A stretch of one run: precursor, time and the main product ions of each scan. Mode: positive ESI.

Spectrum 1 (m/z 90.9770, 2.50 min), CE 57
65.039 ... 100
61.406 ... 65
54.371 ... 50

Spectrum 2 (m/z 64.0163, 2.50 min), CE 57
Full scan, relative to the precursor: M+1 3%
61.847 ... 94
60.742 ... 83
59.800 ... 91
59.723 ... 96
56.919 ... 87
56.228 ... 83
55.168 ... 98
54.398 ... 100
53.762 ... 91
53.737 ... 88
52.108 ... 84
51.615 ... 87
51.079 ... 88
50.162 ... 82

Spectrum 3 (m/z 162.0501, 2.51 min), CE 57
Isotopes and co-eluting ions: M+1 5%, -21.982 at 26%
162.050 ... 100
103.039 ... 2
60.081 ... 2

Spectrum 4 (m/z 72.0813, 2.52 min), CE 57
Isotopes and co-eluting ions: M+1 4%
72.081 ... 63
57.058 ... 46
56.050 ... 11
55.055 ... 100
53.039 ... 6

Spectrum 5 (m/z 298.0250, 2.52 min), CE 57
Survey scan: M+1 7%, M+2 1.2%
162.050 ... 100

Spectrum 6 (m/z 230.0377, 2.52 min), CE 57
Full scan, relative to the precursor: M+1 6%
162.050 ... 100

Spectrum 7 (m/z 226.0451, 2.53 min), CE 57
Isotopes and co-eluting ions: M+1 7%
226.045 ... 100
208.092 ... 1
125.071 ... 1
117.988 ... 1
110.072 ... 1
90.977 ... 1

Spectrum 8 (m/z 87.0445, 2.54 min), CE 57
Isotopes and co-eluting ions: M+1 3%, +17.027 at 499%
87.045 ... 100
76.916 ... 1
70.037 ... 13
69.053 ... 1
69.034 ... 1

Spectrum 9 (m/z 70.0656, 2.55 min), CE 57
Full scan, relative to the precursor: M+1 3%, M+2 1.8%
70.066 ... 100
68.050 ... 2

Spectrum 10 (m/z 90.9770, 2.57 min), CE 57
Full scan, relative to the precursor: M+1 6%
66.114 ... 62
65.039 ... 100

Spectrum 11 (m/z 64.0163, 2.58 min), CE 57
62.439 ... 99
57.849 ... 100
53.896 ... 96

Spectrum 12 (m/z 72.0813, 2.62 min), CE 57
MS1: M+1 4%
72.081 ... 72
57.058 ... 44
56.050 ... 11
55.055 ... 100
53.039 ... 5

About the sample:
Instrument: Thermo Q Exactive HF hybrid Orbitrap
Treatment: Chlorpheniraminemaleate
Run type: medium control
Material: bacterial growth medium
Dose: 20 µM
Medium: Brain Heart Infusion
Run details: sample source: bacterial growth media
Dataset: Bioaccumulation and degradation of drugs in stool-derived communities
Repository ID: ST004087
